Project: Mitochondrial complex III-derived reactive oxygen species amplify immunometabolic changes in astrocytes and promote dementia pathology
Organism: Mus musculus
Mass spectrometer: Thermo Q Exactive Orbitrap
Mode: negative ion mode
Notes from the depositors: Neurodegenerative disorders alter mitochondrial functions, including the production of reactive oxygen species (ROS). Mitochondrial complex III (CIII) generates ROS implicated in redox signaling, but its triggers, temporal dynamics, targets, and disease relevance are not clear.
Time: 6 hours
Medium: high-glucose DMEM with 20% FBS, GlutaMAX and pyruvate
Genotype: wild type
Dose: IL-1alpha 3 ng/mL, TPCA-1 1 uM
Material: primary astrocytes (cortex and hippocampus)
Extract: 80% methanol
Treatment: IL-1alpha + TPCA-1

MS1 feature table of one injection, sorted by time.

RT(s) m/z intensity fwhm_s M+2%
533 205.052 5.6e4 26 -
533 269.088 4.4e4 16 -
533 179.047 4.1e4 13 -
533 546.228 4.0e4 10 -
533 225.061 3.6e4 23 -
533 192.034 3.5e4 25 -
533 119.050 3.2e4 20 -
533 277.073 3.2e4 21 -
533 132.066 3.1e4 32 -
533 547.168 3.0e4 12 -
533 193.072 2.7e4 41 -
533 119.030 2.5e4 42 -
535 425.177 1.2e5 11 -
535 208.119 1.0e5 10 -
535 425.190 5.7e4 11 -
535 304.125 4.6e4 11 -
536 464.240 1.5e5 10 -
536 95.014 7.5e4 21 -
536 198.090 5.5e4 10 -
536 283.166 3.9e4 10 -
537 180.077 3.4e4 18 -
538 217.003 1.4e5 98 -
538 234.976 1.4e5 5 -
538 231.978 1.1e5 5 -
538 83.014 4.8e4 21 -
539 149.045 2.7e5 18 -
539 144.030 2.7e5 23 -
539 239.077 2.7e5 21 -
539 125.024 2.4e5 27 -
539 85.029 1.8e5 21 -
539 383.122 1.7e5 16 -
539 259.130 1.5e5 11 -
539 171.015 1.4e5 23 -
539 442.120 1.3e5 20 -
539 324.093 1.1e5 13 -
539 265.044 5.9e4 21 -
539 182.070 5.9e4 18 -
539 176.002 4.4e4 19 -
539 239.140 4.2e4 23 -
539 365.169 3.9e4 11 -
